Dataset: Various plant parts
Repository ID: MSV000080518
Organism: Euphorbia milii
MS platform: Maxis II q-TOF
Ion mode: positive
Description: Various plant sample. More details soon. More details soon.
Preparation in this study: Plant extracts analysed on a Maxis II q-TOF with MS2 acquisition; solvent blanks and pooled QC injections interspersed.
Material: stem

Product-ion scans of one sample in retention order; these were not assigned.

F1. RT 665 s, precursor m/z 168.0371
<pre>
x=151.008 height=100
x=168.036 height=81
x=125.088 height=39
x=151.091 height=28
x=124.086 height=19
x=109.000 height=14
x=85.962 height=11
x=126.004 height=11
x=151.111 height=11
x=109.093 height=10
x=151.074 height=10
x=150.084 height=10
x=110.071 height=9
x=124.048 height=9
x=128.929 height=9
x=125.984 height=9
x=102.881 height=7
x=109.049 height=3
</pre>

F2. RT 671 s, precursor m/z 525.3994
<pre>
x=83.023 height=100
x=465.364 height=32
x=525.397 height=30
x=483.381 height=27
x=463.357 height=13
x=225.072 height=12
x=466.372 height=11
x=464.357 height=10
x=467.385 height=7
x=250.104 height=7
x=484.385 height=6
x=281.137 height=6
x=84.021 height=4
x=324.183 height=4
x=257.226 height=3
x=380.251 height=3
x=355.213 height=3
x=523.373 height=2
</pre>

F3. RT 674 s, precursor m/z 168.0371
<pre>
x=151.012 height=100
x=168.039 height=74
x=125.078 height=16
x=109.061 height=12
x=151.097 height=10
x=150.065 height=9
x=151.074 height=9
x=81.082 height=6
x=137.096 height=6
x=139.133 height=6
x=88.980 height=6
x=127.087 height=5
x=150.048 height=5
x=109.002 height=5
x=152.107 height=4
x=150.098 height=4
x=126.074 height=4
x=151.045 height=4
</pre>

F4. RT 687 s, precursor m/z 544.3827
<pre>
x=185.080 height=100
x=225.075 height=66
x=281.137 height=41
x=355.210 height=40
x=245.100 height=35
x=467.334 height=22
x=357.225 height=15
x=183.065 height=13
x=167.069 height=11
x=139.075 height=10
x=482.384 height=10
x=226.078 height=9
x=356.215 height=8
x=207.066 height=8
x=299.147 height=7
x=227.087 height=6
x=263.126 height=6
x=282.140 height=6
</pre>

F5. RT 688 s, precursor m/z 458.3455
<pre>
x=311.184 height=100
x=255.121 height=90
x=181.048 height=88
x=157.049 height=44
x=199.060 height=40
x=269.173 height=25
x=312.185 height=17
x=256.123 height=16
x=441.320 height=13
x=271.187 height=13
x=109.064 height=10
x=159.064 height=8
x=182.051 height=8
x=141.055 height=7
x=367.248 height=6
x=270.176 height=5
x=153.054 height=5
x=442.327 height=4
</pre>

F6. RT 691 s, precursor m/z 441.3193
<pre>
x=181.049 height=100
x=255.122 height=47
x=423.362 height=29
x=199.059 height=22
x=311.185 height=21
x=182.051 height=13
x=141.054 height=8
x=256.123 height=8
x=424.365 height=8
x=109.066 height=7
x=439.327 height=6
x=153.054 height=5
x=271.190 height=5
x=95.088 height=4
x=123.120 height=4
x=159.065 height=4
x=405.357 height=3
x=200.061 height=3
</pre>

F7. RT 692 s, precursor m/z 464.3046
<pre>
x=464.306 height=100
x=141.054 height=4
x=273.191 height=3
x=351.177 height=3
x=142.058 height=3
x=159.066 height=3
x=272.194 height=2
x=161.069 height=2
x=160.067 height=2
</pre>

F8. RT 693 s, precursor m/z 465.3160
<pre>
x=463.303 height=100
x=465.319 height=60
</pre>

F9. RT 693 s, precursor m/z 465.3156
<pre>
x=463.303 height=100
x=465.318 height=71
x=141.055 height=2
x=428.361 height=1
</pre>

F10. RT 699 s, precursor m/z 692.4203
<pre>
x=691.417 height=100
x=692.420 height=47
x=691.525 height=3
x=692.538 height=1
</pre>

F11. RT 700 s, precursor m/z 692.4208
<pre>
x=692.420 height=100
x=690.408 height=1
</pre>

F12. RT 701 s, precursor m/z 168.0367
<pre>
x=151.013 height=100
x=168.036 height=46
x=151.095 height=26
x=125.087 height=19
x=109.041 height=14
x=125.067 height=14
x=81.073 height=10
x=152.102 height=7
x=101.112 height=7
x=151.069 height=6
x=151.123 height=6
x=126.069 height=6
x=109.070 height=6
x=73.886 height=5
x=140.068 height=5
x=149.024 height=5
x=89.057 height=4
x=109.000 height=4
</pre>

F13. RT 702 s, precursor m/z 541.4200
<pre>
x=264.122 height=100
x=338.195 height=78
x=243.085 height=43
x=394.256 height=33
x=183.064 height=33
x=282.133 height=29
x=339.200 height=18
x=262.106 height=18
x=336.177 height=15
x=265.123 height=12
x=192.137 height=11
x=355.212 height=9
x=392.242 height=8
x=467.338 height=8
x=395.266 height=7
x=524.391 height=6
x=190.117 height=6
x=165.053 height=5
</pre>

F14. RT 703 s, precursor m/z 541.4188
<pre>
x=338.195 height=100
x=264.121 height=99
x=183.065 height=70
x=243.085 height=55
x=394.258 height=47
x=282.132 height=38
x=262.106 height=31
x=265.124 height=28
x=339.197 height=23
x=336.178 height=22
x=192.137 height=17
x=355.211 height=17
x=392.241 height=12
x=450.318 height=12
x=524.391 height=9
x=280.116 height=9
x=165.055 height=8
x=395.260 height=8
</pre>

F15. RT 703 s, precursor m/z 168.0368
<pre>
x=151.010 height=100
x=168.038 height=48
x=125.084 height=26
x=124.088 height=24
x=150.067 height=21
x=109.079 height=16
x=152.015 height=15
x=109.002 height=12
x=152.041 height=10
x=108.983 height=9
x=141.060 height=9
x=127.087 height=9
x=109.018 height=8
x=151.055 height=8
x=95.063 height=7
x=151.072 height=7
x=151.089 height=7
x=146.030 height=6
</pre>

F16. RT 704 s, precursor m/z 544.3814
<pre>
x=183.064 height=100
x=243.085 height=79
x=355.209 height=18
x=467.337 height=14
x=165.053 height=13
x=281.138 height=11
x=339.196 height=10
x=265.126 height=10
x=244.088 height=9
x=264.120 height=9
x=184.067 height=8
x=338.194 height=8
x=225.073 height=7
x=201.075 height=7
x=395.267 height=6
x=356.213 height=5
x=283.140 height=4
x=299.148 height=4
</pre>

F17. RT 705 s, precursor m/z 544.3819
<pre>
x=183.065 height=100
x=243.085 height=87
x=355.210 height=23
x=165.054 height=17
x=264.121 height=15
x=467.333 height=14
x=225.072 height=14
x=281.135 height=14
x=201.075 height=11
x=244.090 height=10
x=338.193 height=10
x=339.199 height=9
x=411.279 height=9
x=265.125 height=9
x=185.078 height=7
x=184.069 height=6
x=282.134 height=5
x=283.140 height=5
</pre>

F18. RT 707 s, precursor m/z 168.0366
<pre>
x=151.010 height=100
x=168.038 height=67
x=151.098 height=15
x=151.052 height=13
x=97.071 height=10
x=148.091 height=9
x=105.031 height=9
x=150.066 height=9
x=109.016 height=8
x=127.111 height=7
x=133.083 height=7
x=113.057 height=6
x=125.089 height=6
x=109.083 height=6
x=89.056 height=5
x=121.100 height=5
x=126.921 height=5
x=142.120 height=4
</pre>

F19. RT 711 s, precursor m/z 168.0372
<pre>
x=151.011 height=100
x=168.035 height=99
x=151.096 height=40
x=151.105 height=29
x=124.084 height=24
x=123.059 height=14
x=109.071 height=13
x=125.089 height=13
x=125.107 height=13
x=150.076 height=12
x=123.125 height=11
x=125.067 height=10
x=127.056 height=10
x=141.100 height=10
x=82.024 height=9
x=109.000 height=8
x=110.061 height=8
x=152.100 height=5
</pre>

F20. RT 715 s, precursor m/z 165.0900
<pre>
x=165.093 height=100
x=124.087 height=99
x=148.085 height=48
x=83.062 height=9
x=123.086 height=7
x=125.068 height=7
x=106.095 height=5
x=105.056 height=5
x=109.104 height=4
x=138.101 height=4
x=142.972 height=4
x=107.058 height=4
x=122.104 height=4
x=159.077 height=4
x=131.068 height=4
x=122.869 height=4
x=120.093 height=3
x=149.085 height=3
</pre>

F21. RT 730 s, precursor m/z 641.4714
<pre>
x=280.153 height=100
x=281.155 height=15
x=452.299 height=14
x=320.146 height=12
x=234.147 height=10
x=262.142 height=9
x=223.095 height=8
x=392.276 height=7
x=298.165 height=7
x=340.175 height=7
x=283.114 height=6
x=376.211 height=5
x=322.162 height=4
x=453.301 height=3
x=321.153 height=3
x=450.279 height=3
x=278.139 height=3
x=235.151 height=2
</pre>

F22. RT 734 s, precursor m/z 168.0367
<pre>
x=151.009 height=100
x=168.039 height=85
x=89.065 height=51
x=125.083 height=21
x=151.097 height=19
x=151.079 height=16
x=152.070 height=16
x=111.064 height=11
x=150.033 height=10
x=133.085 height=10
x=127.013 height=10
x=109.000 height=9
x=141.102 height=9
x=110.061 height=9
x=150.091 height=9
x=93.068 height=8
x=126.120 height=8
x=125.109 height=7
</pre>

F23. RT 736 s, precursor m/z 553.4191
<pre>
x=276.123 height=100
x=350.194 height=79
x=294.134 height=36
x=406.257 height=32
x=234.111 height=29
x=204.138 height=27
x=236.126 height=22
x=351.196 height=17
x=277.126 height=17
x=252.120 height=15
x=407.259 height=10
x=254.136 height=8
x=295.133 height=7
x=462.320 height=6
x=366.263 height=6
x=536.396 height=5
x=235.112 height=5
x=177.125 height=4
</pre>

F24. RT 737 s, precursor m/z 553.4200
<pre>
x=276.121 height=100
x=350.196 height=93
x=234.111 height=57
x=406.257 height=47
x=294.132 height=45
x=252.123 height=29
x=204.138 height=27
x=277.123 height=20
x=351.198 height=15
x=407.262 height=12
x=236.127 height=11
x=295.135 height=10
x=235.114 height=10
x=254.139 height=9
x=536.393 height=8
x=462.317 height=7
x=364.246 height=7
x=366.260 height=5
</pre>

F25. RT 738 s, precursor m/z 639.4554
<pre>
x=320.147 height=100
x=376.210 height=38
x=450.284 height=26
x=280.153 height=24
x=278.138 height=24
x=321.151 height=23
x=451.290 height=10
x=338.159 height=9
x=562.411 height=9
x=302.140 height=8
x=377.214 height=8
x=274.143 height=7
x=506.353 height=7
x=281.138 height=6
x=394.222 height=5
x=320.193 height=5
x=279.141 height=5
x=292.150 height=4
</pre>

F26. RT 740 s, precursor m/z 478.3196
<pre>
x=478.321 height=100
x=171.064 height=23
x=153.053 height=7
x=172.068 height=4
x=365.188 height=3
x=135.043 height=2
x=417.296 height=1
</pre>

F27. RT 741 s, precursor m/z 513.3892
<pre>
x=171.064 height=100
x=513.390 height=73
x=452.385 height=28
x=451.369 height=24
x=395.314 height=13
x=511.408 height=9
x=172.076 height=8
x=283.190 height=8
x=153.054 height=7
x=495.358 height=7
x=88.078 height=6
x=497.394 height=6
x=171.087 height=6
x=113.099 height=6
x=381.271 height=6
x=83.025 height=6
x=270.248 height=5
x=233.160 height=5
</pre>

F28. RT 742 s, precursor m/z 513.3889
<pre>
x=171.064 height=100
x=513.394 height=31
x=451.370 height=30
x=452.377 height=16
x=511.327 height=14
x=283.188 height=14
x=153.052 height=10
x=453.375 height=10
x=395.309 height=9
x=283.163 height=9
x=443.344 height=8
x=190.095 height=7
x=189.084 height=7
x=460.819 height=6
x=254.105 height=6
x=116.069 height=5
x=226.997 height=5
x=86.095 height=5
</pre>

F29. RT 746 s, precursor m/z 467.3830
<pre>
x=226.106 height=100
x=208.096 height=47
x=190.086 height=20
x=338.231 height=15
x=227.109 height=12
x=465.365 height=9
x=450.358 height=9
x=467.379 height=7
x=209.099 height=6
x=228.120 height=5
x=339.237 height=5
x=113.133 height=3
x=229.110 height=3
x=210.108 height=2
x=451.354 height=2
x=191.091 height=2
x=320.220 height=2
x=211.097 height=1
</pre>

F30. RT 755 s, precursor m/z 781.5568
<pre>
x=413.265 height=100
x=391.281 height=96
x=414.268 height=28
x=392.284 height=24
x=393.286 height=3
x=415.274 height=3
x=431.275 height=1
</pre>
